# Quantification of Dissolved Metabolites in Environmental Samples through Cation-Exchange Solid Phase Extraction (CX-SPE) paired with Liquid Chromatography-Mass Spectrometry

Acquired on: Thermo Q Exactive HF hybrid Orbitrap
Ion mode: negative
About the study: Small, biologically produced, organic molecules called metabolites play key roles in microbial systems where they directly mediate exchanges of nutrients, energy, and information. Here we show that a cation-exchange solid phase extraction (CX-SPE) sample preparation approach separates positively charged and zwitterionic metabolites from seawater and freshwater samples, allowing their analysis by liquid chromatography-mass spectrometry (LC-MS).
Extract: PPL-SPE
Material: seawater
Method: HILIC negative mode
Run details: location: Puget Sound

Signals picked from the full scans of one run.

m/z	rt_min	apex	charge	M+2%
217.072	9.11	1.1e5	-	-
150.030	9.11	1.0e5	-	-
127.050	9.11	1.0e5	-	-
242.104	9.11	1.0e5	-	-
119.035	9.11	1.0e5	-	-
177.041	9.11	9.4e4	-	-
126.030	9.11	9.4e4	-	-
76.958	9.11	9.1e4	-	-
61.003	9.11	9.0e4	-	-
99.055	9.11	9.0e4	-	-
203.057	9.11	8.8e4	-	-
182.046	9.11	8.8e4	-	-
135.030	9.11	8.7e4	-	-
244.084	9.11	8.6e4	-	-
186.043	9.11	8.3e4	-	-
185.045	9.11	8.2e4	-	-
94.004	9.11	8.0e4	-	-
244.120	9.11	7.2e4	-	-
365.124	9.11	7.1e4	-	-
153.030	9.11	6.1e4	-	-
321.099	9.11	5.8e4	-	-
142.040	9.11	5.7e4	-	-
126.904	9.11	5.7e4	-	-
270.099	9.11	5.2e4	-	-
241.108	9.11	5.1e4	-	-
317.125	9.11	5.0e4	-	-
215.068	9.11	4.9e4	-	-
279.088	9.11	4.8e4	-	-
345.120	9.11	4.8e4	-	-
110.035	9.12	3.3e5	-	-
74.961	9.12	2.4e5	-	-
84.019	9.12	2.1e5	-	-
173.046	9.12	2.0e5	-	-
111.019	9.12	2.0e5	-	-
93.008	9.12	1.9e5	-	-
152.046	9.12	1.7e5	-	-
125.035	9.12	1.7e5	-	-
164.046	9.12	1.5e5	-	-
89.013	9.12	1.5e5	-	-
158.046	9.12	1.4e5	-	-
156.996	9.12	1.3e5	-	-
96.008	9.12	1.2e5	-	-
138.030	9.12	1.1e5	-	-
301.093	9.12	1.0e5	-	-
123.019	9.12	9.9e4	-	-
229.084	9.12	9.7e4	-	-
336.899	9.12	9.6e4	-	-
98.035	9.12	8.8e4	-	-
115.029	9.12	8.5e4	-	-
151.050	9.12	8.5e4	-	-
164.082	9.12	8.2e4	-	-
245.103	9.12	7.1e4	-	-
259.083	9.12	7.0e4	-	-
123.067	9.12	6.9e4	-	-
112.039	9.12	6.9e4	-	-
379.140	9.12	6.6e4	-	-
245.067	9.12	6.4e4	-	-
233.103	9.12	6.4e4	-	-
310.130	9.12	5.8e4	-	-
287.114	9.12	5.5e4	-	-
379.104	9.12	5.4e4	-	-
365.088	9.12	4.9e4	-	-
156.066	9.12	4.4e4	-	-
293.067	9.12	4.3e4	-	-
154.087	9.12	4.3e4	-	-
261.098	9.12	4.2e4	-	-
311.114	9.14	1.3e5	-	-
329.125	9.14	1.0e5	-	-
231.087	9.14	9.4e4	-	-
250.050	9.14	7.5e4	-	-
351.109	9.14	7.4e4	-	-
267.088	9.14	7.3e4	-	-
287.078	9.14	7.2e4	-	-
409.114	9.14	6.0e4	-	-
411.130	9.14	5.9e4	-	-
339.145	9.14	5.0e4	-	-
301.130	9.14	4.3e4	-	-
289.093	9.14	4.3e4	-	-
130.956	9.15	1.9e5	-	-
304.016	9.15	1.6e5	-	-
112.998	9.15	1.6e5	-	-
61.115	9.15	1.1e5	-	-
417.180	9.15	1.1e5	-	-
311.078	9.15	1.0e5	-	-
299.078	9.15	1.0e5	-	-
295.083	9.15	9.9e4	-	-
355.140	9.15	7.7e4	-	-
225.077	9.15	6.1e4	-	-
393.119	9.15	5.4e4	-	-
309.062	9.15	4.4e4	-	-
423.130	9.15	4.2e4	-	-
296.114	9.15	4.2e4	-	-
331.104	9.15	4.1e4	-	-
243.088	9.17	1.6e5	-	-
211.931	9.17	1.6e5	-	-
285.098	9.17	1.4e5	-	-
355.104	9.17	1.4e5	-	-
215.056	9.17	1.2e5	-	-
313.093	9.17	1.2e5	-	-
341.125	9.17	1.2e5	-	-
